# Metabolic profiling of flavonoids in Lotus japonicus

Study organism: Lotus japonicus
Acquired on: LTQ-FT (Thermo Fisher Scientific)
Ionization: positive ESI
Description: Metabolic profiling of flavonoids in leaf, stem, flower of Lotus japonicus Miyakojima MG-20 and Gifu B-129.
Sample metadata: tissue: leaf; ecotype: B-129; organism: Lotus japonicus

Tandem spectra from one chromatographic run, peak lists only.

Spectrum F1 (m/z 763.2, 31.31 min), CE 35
|m/z|intensidade|
|:---|:---|
|471.0|9|
|471.9|2|
|601.0|2|
|617.1|100|
|618.1|28|
|619.1|2|
|676.2|1|
|682.1|2|
|725.9|1|
|732.0|1|
|744.2|1|
|744.6|1|
|746.1|1|
|746.8|2|

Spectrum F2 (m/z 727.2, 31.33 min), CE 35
|m/z|intensidade|
|:---|:---|
|287.0|46|
|432.9|100|
|448.9|5|
|464.6|3|
|565.2|3|
|574.5|2|
|581.0|3|
|594.8|36|
|598.9|4|
|651.9|2|
|660.5|5|
|684.9|2|
|689.0|5|
|689.3|2|
|689.6|4|
|692.8|4|
|698.2|3|
|707.3|4|
|708.1|3|
|709.1|2|
|710.2|2|
|710.5|3|
|710.9|3|
|714.2|3|
|714.4|3|
|714.9|6|
|715.2|5|
|717.1|3|

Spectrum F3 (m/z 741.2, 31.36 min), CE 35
|m/z|intensidade|
|:---|:---|
|287.0|19|
|433.0|16|
|434.1|1|
|449.0|12|
|450.0|1|
|578.9|1|
|594.9|100|
|595.9|8|

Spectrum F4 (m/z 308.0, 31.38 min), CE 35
|m/z|intensidade|
|:---|:---|
|106.0|2|
|174.9|13|
|179.9|5|
|187.0|2|
|201.9|38|
|202.8|4|
|204.0|2|
|204.9|2|
|208.0|8|
|209.0|14|
|210.0|2|
|215.9|4|
|222.9|2|
|237.7|3|
|237.9|4|
|243.9|99|
|245.0|30|
|245.9|4|
|246.7|2|
|265.8|73|
|266.8|6|
|271.0|2|
|279.9|100|
|280.9|13|
|281.8|2|
|282.0|3|
|288.0|2|
|289.1|3|

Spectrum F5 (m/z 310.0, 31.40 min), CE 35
|m/z|intensidade|
|:---|:---|
|175.0|6|
|176.8|7|
|177.0|6|
|201.8|11|
|203.0|6|
|203.9|27|
|207.9|3|
|208.0|3|
|208.7|3|
|209.1|11|
|210.0|5|
|210.8|4|
|211.0|4|
|215.8|3|
|224.9|3|
|239.9|2|
|244.0|37|
|245.0|18|
|246.0|71|
|247.0|20|
|248.0|3|
|267.0|7|
|267.9|67|
|268.6|2|
|268.9|8|
|280.9|15|
|281.9|100|
|282.9|13|

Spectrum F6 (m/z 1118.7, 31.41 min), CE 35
|m/z|intensidade|
|:---|:---|
|627.8|14|
|652.7|16|
|747.1|14|
|810.6|14|
|811.6|16|
|821.3|16|
|821.5|23|
|841.9|33|
|924.6|14|
|958.1|17|
|966.7|30|
|985.1|20|
|994.4|16|
|1002.2|13|
|1047.0|14|
|1054.6|25|
|1070.3|15|
|1079.5|39|
|1086.3|21|
|1093.7|29|
|1094.1|100|
|1099.1|14|
|1099.6|19|
|1101.0|22|
|1101.4|80|
|1102.9|14|
|1103.7|34|
|1105.1|37|

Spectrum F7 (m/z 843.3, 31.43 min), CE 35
|m/z|intensidade|
|:---|:---|
|287.0|93|
|433.0|100|
|556.6|3|
|594.8|3|
|595.1|3|
|642.1|3|
|649.6|3|
|710.9|5|
|711.2|4|
|711.7|4|
|767.3|3|
|767.8|4|
|769.9|4|
|795.7|4|
|795.9|4|
|808.2|3|
|818.5|4|
|820.5|3|
|823.4|3|
|823.7|6|
|824.0|5|
|824.6|4|
|825.2|6|
|825.5|4|
|825.7|3|
|826.2|4|
|832.9|3|
|833.1|3|

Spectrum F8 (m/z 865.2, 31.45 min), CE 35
|m/z|intensidade|
|:---|:---|
|433.1|31|
|434.1|5|
|718.1|2|
|719.1|100|
|720.1|34|
|721.0|8|
|721.2|9|
|728.3|1|
|790.8|1|
|798.0|1|
|799.1|3|
|799.4|2|
|818.9|1|
|819.6|1|
|851.5|1|

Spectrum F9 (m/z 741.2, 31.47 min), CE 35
|m/z|intensidade|
|:---|:---|
|287.0|23|
|288.0|2|
|328.9|1|
|432.9|15|
|433.9|2|
|449.0|12|
|449.9|1|
|450.2|2|
|553.9|1|
|555.2|1|
|557.1|1|
|577.1|1|
|579.0|2|
|595.0|100|
|596.0|13|
|663.9|2|
|673.6|2|
|675.5|3|
|685.6|1|
|687.8|2|
|707.3|2|
|709.3|1|
|715.1|1|
|719.1|1|
|722.2|4|
|723.0|2|
|723.4|1|
|725.5|1|

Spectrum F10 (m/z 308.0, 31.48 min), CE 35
|m/z|intensidade|
|:---|:---|
|105.9|1|
|174.9|13|
|179.9|5|
|194.9|1|
|201.9|32|
|202.9|5|
|208.0|7|
|209.1|13|
|215.6|1|
|215.9|2|
|216.2|1|
|222.8|3|
|223.1|2|
|228.0|1|
|237.9|3|
|243.9|92|
|245.0|27|
|245.9|3|
|262.0|1|
|265.8|74|
|266.8|7|
|279.9|100|
|280.9|9|
|282.0|3|
|288.0|2|
|288.9|2|
|289.8|1|
|291.9|1|

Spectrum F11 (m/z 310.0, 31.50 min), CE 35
|m/z|intensidade|
|:---|:---|
|174.9|4|
|175.9|3|
|176.9|10|
|179.9|3|
|182.0|3|
|201.8|11|
|202.0|8|
|203.9|16|
|207.9|6|
|208.1|6|
|209.0|8|
|209.9|4|
|210.1|4|
|211.0|4|
|217.9|4|
|224.9|4|
|243.9|26|
|245.0|14|
|245.9|61|
|246.9|15|
|265.8|3|
|266.8|7|
|267.8|58|
|268.6|4|
|269.0|5|
|281.0|9|
|282.0|100|
|282.9|12|

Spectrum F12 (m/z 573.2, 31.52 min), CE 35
|m/z|intensidade|
|:---|:---|
|262.1|3|
|365.1|3|
|373.0|4|
|373.7|3|
|374.2|3|
|393.9|82|
|394.9|11|
|413.0|54|
|439.9|3|
|444.1|3|
|450.5|3|
|498.6|3|
|527.1|3|
|534.2|6|
|537.1|3|
|540.3|3|
|542.3|9|
|551.9|4|
|553.9|6|
|554.2|7|
|556.1|100|
|557.0|19|
|557.4|9|
|560.7|2|
|561.0|3|
|561.2|6|
|561.4|4|
|562.9|3|

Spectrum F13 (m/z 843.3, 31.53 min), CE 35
|m/z|intensidade|
|:---|:---|
|287.0|100|
|433.0|99|
|593.8|1|
|594.9|4|
|825.2|1|
|833.0|1|

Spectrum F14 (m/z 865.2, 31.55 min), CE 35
|m/z|intensidade|
|:---|:---|
|415.1|1|
|431.1|2|
|433.1|27|
|434.1|6|
|435.0|1|
|717.1|9|
|717.7|1|
|718.0|2|
|719.1|100|
|720.1|33|
|721.1|8|

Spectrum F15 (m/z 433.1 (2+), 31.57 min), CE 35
|m/z|intensidade|
|:---|:---|
|287.0|100|
|288.0|13|

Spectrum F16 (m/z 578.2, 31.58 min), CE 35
|m/z|intensidade|
|:---|:---|
|271.0|21|
|282.0|15|
|283.1|3|
|284.1|4|
|318.9|3|
|367.2|3|
|398.1|4|
|416.1|35|
|417.0|35|
|420.9|4|
|446.1|100|
|447.1|27|
|448.2|5|
|462.0|5|
|488.1|3|
|516.1|18|
|517.0|5|
|532.1|45|
|533.1|13|
|534.2|2|
|549.1|5|
|549.6|5|
|559.1|7|
|560.0|44|
|561.1|11|
|562.3|3|
|566.5|3|
|569.4|2|

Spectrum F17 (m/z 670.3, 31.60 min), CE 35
|m/z|intensidade|
|:---|:---|
|193.0|18|
|211.0|94|
|229.0|54|
|296.7|17|
|297.0|14|
|406.7|7|
|423.0|10|
|424.5|23|
|424.8|24|
|441.0|7|
|459.0|96|
|476.8|97|
|494.8|8|
|495.1|12|
|512.9|24|
|561.8|7|
|596.2|8|
|608.7|8|
|624.0|9|
|631.7|11|
|634.9|100|
|651.0|11|
|651.7|8|
|652.4|19|
|652.7|23|
|654.3|11|
|654.7|18|
|654.9|14|

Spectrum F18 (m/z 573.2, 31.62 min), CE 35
|m/z|intensidade|
|:---|:---|
|261.8|2|
|325.2|2|
|358.0|2|
|375.0|1|
|375.8|2|
|394.0|100|
|395.0|11|
|413.1|9|
|413.8|2|
|414.9|2|
|415.1|4|
|415.8|2|
|440.9|2|
|494.5|2|
|497.7|2|
|527.0|2|
|531.0|1|
|535.4|2|
|538.9|2|
|542.3|6|
|542.8|4|
|543.1|2|
|549.1|2|
|551.6|2|
|555.2|3|
|556.0|84|
|557.1|17|
|558.0|2|

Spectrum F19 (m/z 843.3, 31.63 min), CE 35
|m/z|intensidade|
|:---|:---|
|287.0|95|
|288.0|2|
|433.0|100|
|433.8|4|
|594.0|1|
|594.7|3|
|594.9|4|
|697.1|1|

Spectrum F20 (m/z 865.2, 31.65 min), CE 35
|m/z|intensidade|
|:---|:---|
|431.2|9|
|432.1|2|
|433.1|30|
|434.0|4|
|717.1|22|
|718.1|9|
|719.1|100|
|720.1|32|
|720.9|6|
|721.1|9|
|778.8|1|

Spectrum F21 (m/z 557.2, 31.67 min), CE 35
|m/z|intensidade|
|:---|:---|
|260.0|9|
|260.8|2|
|261.0|2|
|340.8|2|
|341.1|3|
|378.0|66|
|378.7|3|
|379.0|5|
|379.3|3|
|394.9|2|
|395.2|2|
|398.9|4|
|418.0|2|
|433.5|2|
|461.8|2|
|471.2|2|
|471.5|6|
|483.9|2|
|519.9|6|
|521.0|2|
|537.9|4|
|538.1|5|
|538.4|3|
|539.1|3|
|540.0|100|
|541.0|10|
|542.8|3|
|546.5|2|

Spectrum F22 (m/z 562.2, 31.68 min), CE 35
|m/z|intensidade|
|:---|:---|
|185.0|2|
|266.2|3|
|282.0|16|
|283.0|2|
|284.0|3|
|382.0|1|
|383.1|1|
|400.0|100|
|400.9|14|
|401.9|2|
|402.1|2|
|421.2|2|
|428.1|2|
|446.1|42|
|447.1|12|
|474.2|7|
|474.4|5|
|474.6|7|
|475.1|4|
|475.5|3|
|475.7|5|
|481.5|2|
|505.8|2|
|506.5|2|
|512.6|2|
|515.1|2|
|544.1|5|
|544.5|1|

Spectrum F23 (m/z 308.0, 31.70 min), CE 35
|m/z|intensidade|
|:---|:---|
|146.8|1|
|147.0|2|
|166.7|1|
|166.9|1|
|174.9|9|
|179.9|5|
|201.9|34|
|202.8|2|
|208.0|8|
|209.0|10|
|209.9|2|
|215.9|4|
|217.0|1|
|222.8|4|
|230.0|1|
|238.0|4|
|239.9|1|
|243.9|93|
|245.0|23|
|246.0|2|
|264.9|3|
|265.8|62|
|266.8|10|
|280.0|100|
|280.9|10|
|282.1|2|
|282.7|1|
|295.2|1|

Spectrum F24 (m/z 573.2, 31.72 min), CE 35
|m/z|intensidade|
|:---|:---|
|261.9|2|
|393.2|2|
|394.0|100|
|394.9|5|
|395.1|5|
|413.0|3|
|413.9|4|
|414.1|4|
|414.6|3|
|414.9|3|
|492.6|2|
|494.5|3|
|511.2|2|
|513.0|2|
|513.4|1|
|534.3|2|
|541.9|2|
|542.1|3|
|542.8|2|
|543.3|2|
|544.1|2|
|554.1|3|
|555.1|2|
|556.0|62|
|557.1|9|
|561.2|1|
|562.0|2|
|562.2|2|

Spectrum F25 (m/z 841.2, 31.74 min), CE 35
|m/z|intensidade|
|:---|:---|
|287.0|100|
|433.0|82|
|570.2|3|
|570.7|4|
|571.7|2|
|593.8|5|
|594.2|3|
|594.8|2|
|609.0|3|
|645.5|2|
|661.8|2|
|678.8|2|
|681.3|2|
|683.0|2|
|702.6|2|
|711.6|2|
|712.3|2|
|736.3|2|
|752.1|2|
|765.2|3|
|768.9|2|
|770.2|2|
|776.4|2|
|808.2|3|
|818.6|2|
|823.1|2|
|829.9|4|
|831.0|2|

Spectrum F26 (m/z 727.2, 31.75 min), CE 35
|m/z|intensidade|
|:---|:---|
|287.0|56|
|329.0|4|
|353.1|4|
|383.0|6|
|384.1|2|
|401.0|4|
|419.0|47|
|420.0|8|
|433.0|100|
|443.1|2|
|457.0|2|
|461.1|2|
|511.0|5|
|511.9|3|
|528.7|2|
|529.1|8|
|547.0|5|
|548.1|2|
|565.0|32|
|565.9|4|
|581.0|28|
|581.5|2|
|581.9|4|
|622.9|3|
|691.0|3|
|701.1|2|
|709.0|3|
|713.8|2|

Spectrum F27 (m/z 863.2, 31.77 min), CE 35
|m/z|intensidade|
|:---|:---|
|431.0|27|
|432.1|4|
|433.0|2|
|717.1|100|
|718.1|32|
|719.0|14|
|779.1|3|
|780.8|1|
|803.6|1|

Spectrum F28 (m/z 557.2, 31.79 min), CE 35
|m/z|intensidade|
|:---|:---|
|242.1|3|
|260.0|36|
|261.0|6|
|378.0|90|
|378.7|7|
|379.0|6|
|393.8|5|
|394.0|5|
|394.8|5|
|399.0|4|
|406.1|3|
|424.0|3|
|462.1|4|
|462.5|4|
|465.6|4|
|471.4|13|
|471.9|3|
|510.7|3|
|514.8|5|
|520.2|4|
|520.7|3|
|533.6|4|
|539.1|3|
|540.0|100|
|540.6|4|
|541.0|12|
|541.2|10|
|546.5|4|

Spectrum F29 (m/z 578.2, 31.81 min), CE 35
|m/z|intensidade|
|:---|:---|
|282.0|16|
|284.0|2|
|319.0|3|
|367.0|3|
|416.0|12|
|416.2|14|
|446.0|100|
|447.1|23|
|448.2|4|
|461.8|4|
|462.1|6|
|463.1|3|
|488.1|5|
|496.7|2|
|516.1|17|
|517.0|6|
|528.1|2|
|532.1|37|
|533.0|9|
|533.3|10|
|534.3|3|
|549.3|4|
|549.8|3|
|550.2|2|
|560.0|36|
|561.0|10|
|565.5|7|
|569.8|2|

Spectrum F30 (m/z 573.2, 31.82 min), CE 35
|m/z|intensidade|
|:---|:---|
|376.0|2|
|394.0|100|
|395.0|10|
|410.2|2|
|413.2|2|
|425.5|3|
|428.6|2|
|439.8|2|
|441.2|2|
|442.2|2|
|449.1|2|
|483.7|2|
|489.2|2|
|491.7|2|
|529.0|2|
|541.9|3|
|542.2|6|
|542.6|2|
|543.2|2|
|547.6|2|
|554.1|2|
|555.3|3|
|556.0|57|
|556.8|6|
|557.1|6|
|559.2|2|
|559.8|2|
|562.7|2|

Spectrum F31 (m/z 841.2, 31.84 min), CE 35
|m/z|intensidade|
|:---|:---|
|287.0|96|
|433.0|100|
|594.1|1|
|594.3|1|
|594.9|2|
|694.8|2|
|695.0|1|
|710.7|1|
|711.1|1|
|711.8|1|
|740.4|1|
|795.3|1|
|806.7|1|
|817.8|1|
|826.4|1|

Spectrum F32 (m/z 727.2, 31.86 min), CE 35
|m/z|intensidade|
|:---|:---|
|287.1|50|
|299.1|1|
|329.0|1|
|353.0|4|
|383.0|4|
|384.1|2|
|400.7|1|
|401.1|4|
|419.0|29|
|420.0|3|
|420.2|2|
|433.0|100|
|461.0|3|
|511.0|2|
|529.0|5|
|529.9|1|
|547.0|7|
|553.2|1|
|564.9|26|
|566.0|1|
|580.9|26|
|582.2|2|
|622.9|2|
|699.6|1|
|707.2|1|
|708.1|1|
|708.9|3|
|716.5|2|

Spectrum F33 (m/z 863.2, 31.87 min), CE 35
|m/z|intensidade|
|:---|:---|
|431.1|28|
|432.1|4|
|433.1|1|
|717.1|100|
|718.0|30|
|718.7|3|
|719.1|9|
|779.1|3|
|837.2|1|

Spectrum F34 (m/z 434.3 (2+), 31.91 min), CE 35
|m/z|intensidade|
|:---|:---|
|203.1|4|
|273.0|2|
|283.7|2|
|287.0|100|
|288.0|15|
|289.1|3|
|297.5|3|
|319.3|3|
|324.7|2|
|333.1|17|
|333.6|7|
|334.1|2|
|351.5|1|
|375.7|7|
|376.2|5|
|381.3|3|
|388.8|2|
|389.1|4|
|389.6|50|
|390.1|19|
|391.1|2|
|425.2|1|
|551.1|2|
|594.1|2|
|594.3|2|
|665.3|24|
|666.3|12|
|667.3|3|

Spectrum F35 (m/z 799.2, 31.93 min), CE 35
|m/z|intensidade|
|:---|:---|
|287.0|100|
|432.9|89|
|448.9|2|
|540.9|2|
|553.6|1|
|594.4|1|
|594.8|2|
|636.4|1|
|653.0|5|
|660.5|1|
|682.2|1|
|706.9|1|
|731.4|2|
|732.6|1|
|732.8|1|
|738.0|1|
|744.4|2|
|746.2|1|
|761.7|1|
|768.1|2|
|769.8|1|
|776.2|2|
|776.6|2|
|780.0|1|
|780.8|2|
|781.1|1|
|781.8|2|

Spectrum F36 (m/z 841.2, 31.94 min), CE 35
|m/z|intensidade|
|:---|:---|
|286.9|100|
|287.6|2|
|433.0|83|
|594.7|3|
|679.1|2|
|688.8|3|
|694.9|2|
|702.1|3|
|707.1|4|
|711.1|3|
|711.7|3|
|725.9|3|
|766.9|3|
|767.2|2|
|768.3|4|
|768.8|3|
|774.3|5|
|774.5|3|
|796.0|2|
|797.1|3|
|803.6|2|
|804.2|4|
|806.9|3|
|809.5|3|
|821.0|3|
|821.2|2|
|824.0|2|
|824.4|4|

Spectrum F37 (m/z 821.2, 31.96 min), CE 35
|m/z|intensidade|
|:---|:---|
|389.0|20|
|390.1|3|
|675.1|100|
|676.1|30|
|677.1|4|
|682.1|1|
|812.3|1|

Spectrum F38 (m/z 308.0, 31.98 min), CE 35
|m/z|intensidade|
|:---|:---|
|106.0|1|
|174.9|9|
|179.9|6|
|181.0|1|
|190.9|1|
|192.0|1|
|201.9|29|
|202.9|4|
|208.0|10|
|209.0|10|
|215.9|5|
|222.9|2|
|237.9|4|
|239.8|2|
|244.0|89|
|244.9|22|
|245.1|21|
|246.0|4|
|261.0|2|
|265.1|7|
|265.9|57|
|266.9|10|
|279.0|1|
|279.9|100|
|280.9|10|
|281.9|2|
|289.0|2|
|295.2|1|

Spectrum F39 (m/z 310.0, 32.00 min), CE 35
|m/z|intensidade|
|:---|:---|
|174.9|6|
|177.0|10|
|201.9|14|
|202.9|5|
|203.8|23|
|208.0|6|
|208.9|11|
|210.0|8|
|210.9|4|
|218.0|3|
|224.9|4|
|239.9|4|
|243.9|35|
|245.0|28|
|246.0|68|
|247.0|21|
|265.0|8|
|265.8|4|
|266.8|7|
|267.1|4|
|267.9|59|
|268.9|5|
|279.1|2|
|281.0|13|
|281.9|100|
|282.9|14|
|289.3|3|
|290.3|2|

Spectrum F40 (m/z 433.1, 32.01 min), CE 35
|m/z|intensidade|
|:---|:---|
|287.0|100|
|288.0|14|
|333.0|1|
|388.8|1|
|389.1|2|
|389.5|2|

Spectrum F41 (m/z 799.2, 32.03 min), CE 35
|m/z|intensidade|
|:---|:---|
|287.0|99|
|432.9|100|
|594.9|3|
|652.9|2|

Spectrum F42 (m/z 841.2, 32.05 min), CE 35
|m/z|intensidade|
|:---|:---|
|287.0|93|
|432.9|100|
|594.8|6|
|622.9|4|
|692.8|5|
|703.0|5|
|709.5|6|
|710.2|5|
|710.7|5|
|711.7|5|
|711.9|5|
|740.1|4|
|740.5|5|
|767.2|9|
|768.4|8|
|773.8|5|
|774.5|5|
|782.8|4|
|797.7|5|
|806.7|6|
|816.8|6|
|818.6|4|
|822.0|4|
|822.4|5|
|822.8|8|
|823.1|8|
|824.0|5|
|830.6|4|

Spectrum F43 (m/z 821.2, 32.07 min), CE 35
|m/z|intensidade|
|:---|:---|
|371.1|1|
|389.0|19|
|390.1|3|
|441.9|2|
|444.0|1|
|553.3|1|
|553.7|2|
|675.0|100|
|676.0|28|
|676.8|3|
|677.1|6|
|775.0|2|
|806.8|1|
|812.9|1|

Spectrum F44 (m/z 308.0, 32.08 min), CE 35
|m/z|intensidade|
|:---|:---|
|174.9|11|
|175.9|2|
|176.8|1|
|177.0|1|
|179.8|3|
|180.0|3|
|201.9|30|
|202.9|2|
|208.0|9|
|208.9|10|
|209.9|2|
|210.1|2|
|215.9|2|
|223.0|3|
|237.9|3|
|238.9|1|
|244.0|100|
|245.0|24|
|245.9|3|
|253.0|1|
|264.9|2|
|265.9|69|
|266.8|9|
|279.9|99|
|280.9|13|
|289.0|2|
|295.8|2|
|298.4|1|

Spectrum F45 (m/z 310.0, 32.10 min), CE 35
|m/z|intensidade|
|:---|:---|
|174.8|5|
|176.9|7|
|201.9|8|
|202.9|5|
|203.9|21|
|208.0|6|
|208.2|6|
|209.1|11|
|210.0|5|
|211.0|5|
|239.8|5|
|244.0|27|
|244.9|18|
|245.9|65|
|247.0|22|
|264.8|4|
|266.8|6|
|267.8|63|
|268.6|5|
|268.8|4|
|280.9|10|
|281.1|7|
|281.9|100|
|282.5|4|
|283.0|11|
|289.3|4|
|289.6|4|
|292.0|4|

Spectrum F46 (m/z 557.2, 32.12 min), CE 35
|m/z|intensidade|
|:---|:---|
|378.0|100|
|378.9|7|
|379.2|5|
|415.9|4|
|451.1|4|
|462.2|7|
|462.4|4|
|471.6|10|
|502.5|3|
|502.7|2|
|503.0|4|
|503.2|4|
|506.4|2|
|509.2|3|
|522.0|2|
|531.5|3|
|535.2|4|
|537.4|3|
|537.9|3|
|538.2|3|
|538.8|3|
|540.0|70|
|541.1|8|
|542.8|3|
|543.3|3|
|543.9|2|
|546.5|3|
|548.7|3|

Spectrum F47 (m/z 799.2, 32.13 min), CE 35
|m/z|intensidade|
|:---|:---|
|287.0|92|
|433.0|100|
|520.4|1|
|525.2|2|
|528.1|2|
|571.9|2|
|577.8|1|
|593.9|3|
|594.8|3|
|636.2|2|
|652.8|2|
|653.0|2|
|715.6|2|
|718.1|1|
|748.0|2|
|752.9|3|
|753.2|2|
|755.0|1|
|755.4|2|
|757.3|2|
|758.9|3|
|769.8|3|
|770.1|2|
|779.1|1|
|779.4|1|
|781.1|1|
|782.1|2|
|784.5|2|

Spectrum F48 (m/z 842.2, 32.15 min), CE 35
|m/z|intensidade|
|:---|:---|
|287.0|100|
|287.8|4|
|288.1|8|
|408.2|3|
|409.3|3|
|409.8|22|
|432.9|97|
|433.9|9|
|478.1|4|
|570.7|6|
|593.8|9|
|594.9|6|
|695.9|4|
|711.2|3|
|768.1|8|
|794.6|6|
|799.1|4|
|803.9|4|
|805.0|5|
|807.0|4|
|820.3|5|
|822.6|4|
|823.2|6|
|823.7|5|
|824.0|3|
|824.9|5|
|825.3|7|
|832.1|5|

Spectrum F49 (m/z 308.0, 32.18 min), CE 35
|m/z|intensidade|
|:---|:---|
|174.8|9|
|175.8|1|
|180.0|5|
|201.9|36|
|202.8|3|
|203.0|3|
|208.0|10|
|208.9|9|
|209.1|9|
|210.0|3|
|215.9|4|
|223.0|3|
|237.7|3|
|240.0|2|
|244.0|89|
|245.0|26|
|246.0|4|
|261.1|1|
|265.9|70|
|266.8|9|
|267.9|1|
|279.9|100|
|280.9|12|
|281.8|2|
|282.2|1|
|289.1|2|
|291.1|1|
|291.5|1|

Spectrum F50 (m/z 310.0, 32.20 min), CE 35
|m/z|intensidade|
|:---|:---|
|174.9|7|
|175.8|2|
|176.9|11|
|201.9|15|
|203.0|4|
|203.9|27|
|204.9|3|
|208.0|9|
|208.9|10|
|209.9|6|
|211.0|3|
|239.9|3|
|244.0|33|
|245.0|15|
|246.0|67|
|247.0|21|
|248.0|3|
|265.9|3|
|266.8|7|
|267.9|56|
|268.9|7|
|280.9|14|
|281.9|100|
|282.9|15|
|289.4|7|
|289.6|11|
|291.0|3|
|293.2|3|

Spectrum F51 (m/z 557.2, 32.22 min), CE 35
|m/z|intensidade|
|:---|:---|
|341.0|3|
|378.0|100|
|379.0|6|
|459.0|2|
|461.9|2|
|462.2|6|
|462.4|3|
|471.6|9|
|502.8|4|
|503.1|4|
|506.8|2|
|509.6|2|
|521.2|2|
|531.7|2|
|537.0|3|
|537.2|3|
|537.5|3|
|537.9|2|
|539.1|4|
|540.1|90|
|540.9|10|
|541.1|9|
|543.2|3|
|545.0|3|
|546.5|3|
|546.9|3|
|547.1|3|
|548.5|2|
